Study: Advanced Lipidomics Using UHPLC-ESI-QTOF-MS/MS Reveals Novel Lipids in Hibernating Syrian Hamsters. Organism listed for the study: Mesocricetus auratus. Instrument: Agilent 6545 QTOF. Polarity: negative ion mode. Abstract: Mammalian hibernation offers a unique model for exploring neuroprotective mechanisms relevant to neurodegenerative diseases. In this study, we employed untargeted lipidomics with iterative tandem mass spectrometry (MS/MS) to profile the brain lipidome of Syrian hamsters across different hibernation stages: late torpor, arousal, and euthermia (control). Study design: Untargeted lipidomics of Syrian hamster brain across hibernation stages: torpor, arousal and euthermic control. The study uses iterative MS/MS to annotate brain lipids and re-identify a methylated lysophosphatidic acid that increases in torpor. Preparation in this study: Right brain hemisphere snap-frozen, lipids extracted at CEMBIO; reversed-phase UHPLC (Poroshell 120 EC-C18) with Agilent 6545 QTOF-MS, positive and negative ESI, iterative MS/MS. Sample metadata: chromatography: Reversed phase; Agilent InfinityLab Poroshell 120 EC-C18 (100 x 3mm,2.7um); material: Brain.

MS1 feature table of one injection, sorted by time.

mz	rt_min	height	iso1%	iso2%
116.972	0.09	5.9e2	-	-
289.086	0.10	1.1e3	-	-
183.004	0.15	6.8e2	-	-
364.960	0.25	6.6e2	-	-
188.958	0.28	7.3e2	-	-
170.970	0.34	6.2e2	-	-
65.002	0.35	6.2e2	-	-
242.902	0.35	6.3e2	-	-
178.944	0.42	6.6e2	-	-
133.013	0.44	6.0e2	-	-
410.986	0.50	7.6e2	-	-
169.972	0.51	6.0e2	-	-
84.011	0.52	5.9e2	-	-
116.928	0.54	5.9e2	-	-
284.267	0.55	5.7e2	-	-
246.981	0.63	6.5e2	-	-
305.022	0.64	7.0e2	-	-
241.217	0.64	7.5e2	-	-
281.248	0.66	8.0e2	-	-
99.023	0.66	5.7e2	-	-
607.173	0.67	3.6e3	33	-
347.046	0.67	1.4e3	-	-
291.200	0.67	8.3e2	-	-
305.214	0.67	8.1e2	-	-
226.035	0.67	2.5e3	-	-
629.156	0.67	1.9e3	-	-
613.140	0.67	1.8e3	-	-
277.184	0.67	1.5e3	-	-
329.087	0.67	1.3e3	-	-
295.006	0.67	1.0e3	-	-
302.097	0.67	9.9e2	-	-
112.040	0.69	3.2e3	-	-
238.039	0.69	2.6e3	-	-
282.028	0.69	2.4e3	-	-
156.030	0.69	2.1e3	-	-
384.106	0.69	2.0e3	-	-
109.065	0.69	1.9e3	-	-
185.045	0.69	1.6e3	-	-
211.061	0.69	1.5e3	-	-
317.089	0.69	1.4e3	-	-
399.128	0.69	1.4e3	-	-
357.117	0.69	1.3e3	-	-
244.046	0.69	1.3e3	-	-
315.108	0.69	1.3e3	-	-
268.013	0.69	1.3e3	-	-
186.041	0.69	1.2e3	-	-
485.166	0.69	1.1e3	-	-
371.093	0.69	1.0e3	-	-
299.077	0.69	9.2e2	-	-
359.097	0.69	8.9e2	-	-
383.135	0.69	8.9e2	-	-
373.113	0.69	8.8e2	-	-
97.029	0.71	3.7e3	-	-
114.020	0.71	3.4e3	-	-
205.071	0.71	3.3e3	-	-
243.087	0.71	3.2e3	-	-
80.965	0.71	3.2e3	-	-
129.056	0.71	3.1e3	-	-
168.974	0.71	2.9e3	-	-
273.098	0.71	2.8e3	-	-
287.113	0.71	2.7e3	-	-
215.093	0.71	2.7e3	-	-
201.077	0.71	2.6e3	-	-
159.066	0.71	2.5e3	-	-
99.009	0.71	2.5e3	-	-
247.081	0.71	2.4e3	-	-
71.014	0.71	2.4e3	-	-
97.066	0.71	2.3e3	-	-
275.113	0.71	2.2e3	-	-
139.040	0.71	2.1e3	-	-
124.966	0.71	2.1e3	-	-
171.066	0.71	2.1e3	-	-
313.128	0.71	2.0e3	-	-
217.108	0.71	2.0e3	-	-
329.123	0.71	2.0e3	-	-
127.076	0.71	1.9e3	-	-
187.025	0.71	1.9e3	-	-
271.081	0.71	1.9e3	-	-
229.108	0.71	1.8e3	-	-
327.107	0.71	1.8e3	-	-
413.180	0.71	1.8e3	-	-
231.124	0.71	1.8e3	-	-
116.036	0.71	1.8e3	-	-
309.099	0.71	1.8e3	-	-
84.045	0.71	1.7e3	-	-
415.196	0.71	1.7e3	-	-
113.060	0.71	1.7e3	-	-
289.092	0.71	1.7e3	-	-
245.102	0.71	1.7e3	-	-
143.035	0.71	1.5e3	-	-
155.071	0.71	1.4e3	-	-
301.092	0.71	1.4e3	-	-
319.103	0.71	1.4e3	-	-
281.103	0.71	1.4e3	-	-
345.117	0.71	1.4e3	-	-
188.983	0.71	1.4e3	-	-
453.176	0.71	1.4e3	44	-
199.060	0.71	1.3e3	-	-
98.025	0.71	1.3e3	-	-
297.097	0.71	1.3e3	-	-
